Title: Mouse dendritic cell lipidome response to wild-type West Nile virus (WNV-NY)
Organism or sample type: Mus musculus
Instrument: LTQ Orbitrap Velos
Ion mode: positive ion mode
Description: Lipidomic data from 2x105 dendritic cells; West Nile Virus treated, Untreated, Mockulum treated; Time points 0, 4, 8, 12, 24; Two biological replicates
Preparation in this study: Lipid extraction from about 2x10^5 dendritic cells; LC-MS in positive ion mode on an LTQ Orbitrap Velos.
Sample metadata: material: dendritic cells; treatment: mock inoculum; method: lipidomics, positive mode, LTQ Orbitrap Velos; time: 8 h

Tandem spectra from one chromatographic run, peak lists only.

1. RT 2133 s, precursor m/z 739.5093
strong (>30%): 521.3297
medium (5-30%): 219.1007 303.0942 522.2809 721.4905 739.5013
weak (<5%): 170.0502 203.0773 285.1405 388.2250 503.4810 683.4199 722.4740

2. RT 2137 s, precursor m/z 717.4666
strong (>30%): 700.4252
medium (5-30%): 191.1686 532.3147 576.5681 643.7347 644.4199 699.4945 706.0619
weak (<5%): 410.2309 530.5815 604.4976 660.4122 661.4175 698.4612

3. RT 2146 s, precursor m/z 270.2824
strong (>30%): 158.1708 228.1071 252.2863 253.2834
medium (5-30%): 111.1034 159.0912 172.1861 215.0699 220.1339 225.1831 228.8874 234.2130 238.2542 242.2732

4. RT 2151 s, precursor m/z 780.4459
strong (>30%): 509.5040 521.5062 537.4462 762.5063
medium (5-30%): 184.0737 481.3304 493.5763 495.4576 507.5928 523.5755 535.5336 549.5543 752.5477 763.4821

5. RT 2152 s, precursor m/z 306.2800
strong (>30%): 260.2184 288.3112 289.2338
medium (5-30%): 101.0158 124.1065 154.9616 167.7905 172.9870 210.1687 243.2150 249.2864 250.2070 262.8674 276.1165

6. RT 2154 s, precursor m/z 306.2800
strong (>30%): 260.2122 288.3178 289.2816
medium (5-30%): 135.1492 137.0669 151.1218 189.1752 204.2044 221.2713 227.1699 246.1792 264.1968 290.0987 297.2351

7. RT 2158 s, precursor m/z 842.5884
strong (>30%): 523.6747 557.5475 560.4669 585.6129 587.5988 599.5005 687.6993 708.1976 724.7061 784.6039 799.6722 822.2762 823.7356 825.5363

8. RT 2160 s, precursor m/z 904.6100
strong (>30%): 604.7947 605.6061 819.6163 887.8497
medium (5-30%): 310.1529 603.5601 688.7422 771.0280 814.9379 843.9691 861.4703 875.2167 886.4363 895.2896

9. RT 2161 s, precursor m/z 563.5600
strong (>30%): 282.3443
medium (5-30%): 255.2769 265.3152 503.3961 533.1124 545.6708 546.8438
weak (<5%): 250.9365 311.3675 475.1815 527.5625 528.8837 536.3512 554.6251

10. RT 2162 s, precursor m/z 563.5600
strong (>30%): 282.2573
medium (5-30%): 255.2520 533.3239 545.4120 546.2620
weak (<5%): 265.2370 283.1380 313.3726 401.1763 507.3312 527.4158 528.5106 534.6241 547.0810

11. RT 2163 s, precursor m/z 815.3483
strong (>30%): 195.0380
medium (5-30%): 116.9691 184.0752
weak (<5%): 101.9247 171.1044 182.9908 196.0176 549.5537 715.1876 778.5860 788.7217 802.7522

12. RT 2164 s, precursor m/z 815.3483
strong (>30%): 195.0067
medium (5-30%): 184.1111
weak (<5%): 559.5057 572.4198 574.5367 587.5999 643.4669 658.3196 669.6038 756.1079 771.0774 796.8884 797.7329 799.2736

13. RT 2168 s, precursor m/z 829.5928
strong (>30%): 219.1763
weak (<5%): 195.0363 195.1620 212.8585 216.0514 229.1254 252.9984 309.2789 343.3094 373.9658 450.7632 517.8383 581.6976 801.0994

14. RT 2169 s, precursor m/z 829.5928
strong (>30%): 219.1453
medium (5-30%): 572.5651 573.5221 586.6002 744.2621 771.5829 811.5767 812.4514
weak (<5%): 203.1118 482.3319 546.5411 587.7174 744.9904 770.4675

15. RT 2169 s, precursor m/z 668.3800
strong (>30%): 623.3232
medium (5-30%): 510.1941 511.1957 566.2575 567.2596 622.3201
weak (<5%): 272.2120 279.1165 280.1205 335.1805 336.1830 337.1871 455.1309 509.1911

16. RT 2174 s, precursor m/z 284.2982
strong (>30%): 249.3153 266.3291 267.2521
medium (5-30%): 102.0717 125.0882 150.1502 156.1567 214.1948 252.0254
weak (<5%): 88.0923 138.1848 168.1369 185.0318 234.1649

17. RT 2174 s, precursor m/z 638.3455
strong (>30%): 582.2502
medium (5-30%): 393.0912 394.0928 525.1856 526.1875 581.2457
weak (<5%): 133.0874 269.2608 285.2998 337.0266 353.1917 354.1960 470.1306 581.7945

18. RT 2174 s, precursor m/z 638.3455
strong (>30%): 582.3085 621.3753
medium (5-30%): 581.3044
weak (<5%): 353.2782 525.3477 526.2593 583.2974 629.4109

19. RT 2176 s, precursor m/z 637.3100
strong (>30%): 525.1846 581.2476
medium (5-30%): 337.0271 353.1911 393.0906 469.1229
weak (<5%): 147.1185 165.0330 189.1658 239.0494 241.0640 295.1127 297.1278 449.1545

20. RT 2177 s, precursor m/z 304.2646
strong (>30%): 268.1715 275.0680 285.2515 286.2777
medium (5-30%): 138.1803 141.0981 163.1902 176.1623 192.1379 200.0725 218.9156 246.2140 259.2195 296.3136

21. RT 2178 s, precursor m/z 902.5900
strong (>30%): 603.5710 885.7357
medium (5-30%): 445.1831 602.5948 605.6125 622.0192 740.7924 894.1211
weak (<5%): 397.4285 782.6622 786.4447 799.6119 859.0873 867.1943

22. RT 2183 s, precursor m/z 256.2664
strong (>30%): 224.2209 238.1523 239.2141
medium (5-30%): 125.0919 149.9452 153.1625 164.1755 170.1168 182.1450 185.1071 197.1066 200.1922 213.2563 221.2079

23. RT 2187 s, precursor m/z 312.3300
strong (>30%): 294.2729 295.2097
medium (5-30%): 88.0141 111.1268 228.2083 230.1750 240.2193 267.3056 271.0114 276.2594 277.3142 280.3456 284.3099 303.7047

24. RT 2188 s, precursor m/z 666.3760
strong (>30%): 509.1906 621.3168
medium (5-30%): 271.2085 279.1173 335.1805 453.1283 565.2534
weak (<5%): 215.1453 223.0542 433.1588

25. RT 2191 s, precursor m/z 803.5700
strong (>30%): 219.1121 220.0877 786.5295
medium (5-30%): 203.1636 204.2466 221.0734 674.4305 729.3760 730.5226 759.8000 785.5789 797.6154
weak (<5%): 563.9257 758.6980

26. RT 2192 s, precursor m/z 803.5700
strong (>30%): 219.0801 220.1159 786.4484
medium (5-30%): 203.1417 221.1167 618.4478 729.4562 730.3925 740.6324 745.6339 768.5342 785.2423
weak (<5%): 545.7874 549.2744

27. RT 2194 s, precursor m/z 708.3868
strong (>30%): 621.3669 663.5408 667.3220
medium (5-30%): 678.5212 690.4922
weak (<5%): 292.3452 518.4442 607.4752 623.2812 647.8542 664.6290 676.5706 691.4379 699.8322

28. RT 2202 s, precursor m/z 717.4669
strong (>30%): 644.4478 700.5372
medium (5-30%): 191.1594 576.5068 588.3121 661.0922 699.4452
weak (<5%): 410.2535 515.4663 523.4664 532.1350 643.5453 663.8602 682.6548

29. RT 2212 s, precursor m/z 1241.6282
strong (>30%): 621.5427 1090.3146
medium (5-30%): 862.4708 978.6111 1130.5649 1183.9301 1225.3076 1233.1067
weak (<5%): 1223.9219

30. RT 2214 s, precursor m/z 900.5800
strong (>30%): 621.4540
medium (5-30%): 265.2527 486.2366 518.6640 601.5825 603.6710 674.5039 691.3481 699.0477 768.5842 815.1804 816.0554 856.6749 883.8774

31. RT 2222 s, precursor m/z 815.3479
strong (>30%): 194.9796
medium (5-30%): 797.7280 798.6792
weak (<5%): 195.8722 219.2489 559.5087 572.5295 573.5996 587.7172 630.6013 754.6055 797.0020

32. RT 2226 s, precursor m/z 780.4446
strong (>30%): 509.5794 521.6017 535.5400 762.5188
medium (5-30%): 160.0855 481.4927 507.5802 508.6534 523.4261 537.5120 549.6591 752.6531 763.4131
weak (<5%): 720.6782

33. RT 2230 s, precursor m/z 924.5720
strong (>30%): 542.6285 581.5133 641.3698 746.0601 839.3865 864.6250 867.2657 907.0123 914.3112
medium (5-30%): 643.0330 649.5356 653.2815 686.4923 820.5793

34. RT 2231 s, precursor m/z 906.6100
strong (>30%): 286.3032 429.2261 449.4757 534.4491 605.7195 606.6442 607.3438 626.5208 635.6149 702.6794 739.5609 808.5293 830.6527 889.8722

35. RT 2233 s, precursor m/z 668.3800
strong (>30%): 623.3234
medium (5-30%): 336.1837 510.1941 511.1962 567.2598 622.3201
weak (<5%): 272.2118 279.1175 280.1208 335.1803 337.1862 454.1305 455.1340 566.2560

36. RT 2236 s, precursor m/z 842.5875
strong (>30%): 523.6662 551.9353 558.7671 565.7885 571.5703 572.6619 585.7398 586.5551 599.5190 600.6282 613.5973 644.3954 787.8041 824.7234

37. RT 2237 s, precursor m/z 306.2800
strong (>30%): 247.3038 288.3011 289.2989
medium (5-30%): 139.1546 195.1436 215.1860 218.9940 221.0961 233.2036 246.1824 248.2274 263.1006 271.3398 278.3050

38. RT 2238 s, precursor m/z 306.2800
strong (>30%): 288.1808 289.2470 297.7482
medium (5-30%): 110.1384 152.1693 165.0075 198.1549 247.2166 260.1576 261.3014 263.2338 270.3161 278.1222 279.2683

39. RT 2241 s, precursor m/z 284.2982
strong (>30%): 249.2779 266.2973
medium (5-30%): 97.1251 109.0990 125.1572 143.1665 199.2567 200.2453 214.2725 227.2226 228.1821 242.2921
weak (<5%): 155.8215 166.9019

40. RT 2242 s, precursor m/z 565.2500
strong (>30%): 509.2061
medium (5-30%): 271.1567 279.0563 335.1465 453.1161
weak (<5%): 159.0317 215.1820 223.1211 241.2201 243.1785 281.2938 282.3044 377.0894 510.0898

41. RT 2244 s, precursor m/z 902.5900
strong (>30%): 603.6533 885.6891
medium (5-30%): 242.1620 485.4619 577.5653 601.6075 602.5804 621.4663 631.7659 683.3710 817.3412 884.9050
weak (<5%): 642.5249 721.5538

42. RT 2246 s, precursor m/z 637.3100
strong (>30%): 581.2447
medium (5-30%): 353.1911 393.0905 525.1832
weak (<5%): 297.1281 337.0271 469.1216 525.2498

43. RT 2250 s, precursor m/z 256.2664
strong (>30%): 238.2003 239.2594
medium (5-30%): 146.0959 150.1348 152.1658 180.0201 188.1967 191.1490 196.0164 211.1428 214.2721 214.9842 221.1787 228.2743

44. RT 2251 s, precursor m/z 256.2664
strong (>30%): 197.1742 200.2120 224.1962 238.2608 239.2403
medium (5-30%): 84.0985 111.1496 116.1537 135.1470 139.1424 173.1534 214.1734 223.2443 228.2795

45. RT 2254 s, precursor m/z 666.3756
strong (>30%): 509.1907 621.3169
medium (5-30%): 271.2087 279.1174 335.1806 453.1281 565.2540
weak (<5%): 213.1660 215.1457 223.0542 433.1581

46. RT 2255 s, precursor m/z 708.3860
strong (>30%): 621.3348 663.5536 667.3225
weak (<5%): 184.9930 291.2302 607.4479 610.3989 622.0778 645.6082 664.4900 673.4724 686.4479 690.2578 691.4978

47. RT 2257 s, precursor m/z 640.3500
strong (>30%): 583.3519 584.3087 623.4002
medium (5-30%): 355.2542 433.2713 434.3484 577.5629 582.5240 595.3513
weak (<5%): 537.3768 559.5445 579.8652 585.4548 614.1168

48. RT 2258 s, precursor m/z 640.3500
strong (>30%): 583.3187 584.2525 623.3091
medium (5-30%): 433.2420 434.2202 577.4711 582.3712
weak (<5%): 355.2299 387.3124 388.4518 528.3029 580.3396 621.9274 624.4553

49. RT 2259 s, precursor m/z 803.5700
strong (>30%): 219.1342 220.1111 786.5596
medium (5-30%): 203.1468 204.1354 205.0988 221.1857 546.6528 718.2931 729.6495 730.5720 758.5686 768.6545 785.3821

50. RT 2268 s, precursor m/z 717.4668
strong (>30%): 644.3416 700.5110
medium (5-30%): 191.0575 588.3292 699.7629
weak (<5%): 410.2545 435.8892 498.1053 511.4373 532.4811 576.6208 656.8785 661.5226 698.2640

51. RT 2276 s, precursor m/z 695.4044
strong (>30%): 637.3489
medium (5-30%): 353.1894 581.2839 695.3961
weak (<5%): 112.8689 147.9011 187.9684 212.0249 212.1821 435.9818 455.0168 510.1801 514.2570 639.3345

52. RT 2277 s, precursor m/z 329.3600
strong (>30%): 98.9853
medium (5-30%): 174.9941 176.9910 195.0381 268.2660 329.3630
weak (<5%): 116.9690 173.0389 185.2100 252.9992 255.1242 268.9525 310.9993 312.2979

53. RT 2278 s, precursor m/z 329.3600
strong (>30%): 250.9739 252.9704
medium (5-30%): 175.0732 176.9855 252.0966 268.2914 311.2455 312.2885
weak (<5%): 99.0188 195.1143 253.9920 255.1296 269.2351 301.3036

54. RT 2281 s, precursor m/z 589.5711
strong (>30%): 571.5796
medium (5-30%): 309.2530 474.3274 481.4138 504.3224 526.3943 527.3838 544.6339 545.5048 546.1830 553.7144 572.4588 573.5543 581.3320

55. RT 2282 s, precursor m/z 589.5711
strong (>30%): 306.3233 571.6942
medium (5-30%): 309.2825 316.3315 347.3909 370.2388 380.2913 484.4797 505.1107 526.6793 531.4058 566.9978 572.5690 573.5276

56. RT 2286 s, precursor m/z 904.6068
strong (>30%): 311.3141 605.5773 621.5510 624.6891 635.4042 649.3953 886.6139 887.8154 895.5819
medium (5-30%): 511.3586 612.7102 619.7672 770.0692 843.1251

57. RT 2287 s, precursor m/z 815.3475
strong (>30%): 116.9691 195.0380
medium (5-30%): 184.0752
weak (<5%): 107.0826 310.1533 311.2966 344.0687 359.7912 463.4122 482.0375 546.1694 655.9401 728.1981 741.7189

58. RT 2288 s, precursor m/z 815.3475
strong (>30%): 194.9662
medium (5-30%): 219.2009 630.5552 797.7634 798.6283
weak (<5%): 311.3349 375.1931 559.5367 573.5634 586.9771 643.4724 746.9475 770.5746 797.1163

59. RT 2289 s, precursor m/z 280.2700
strong (>30%): 245.2290 263.2397 280.2665
medium (5-30%): 95.0866 109.1023 114.0926 123.1181 128.1083 135.1182 137.1338 149.1340 163.1499 165.1655 179.1814

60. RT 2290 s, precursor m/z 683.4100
strong (>30%): 353.1911 354.1945 582.2903 638.3523
medium (5-30%): 165.0329 166.0360 241.0646 297.1286 298.1313 525.2223 526.2259 581.2871 637.3482 667.2079
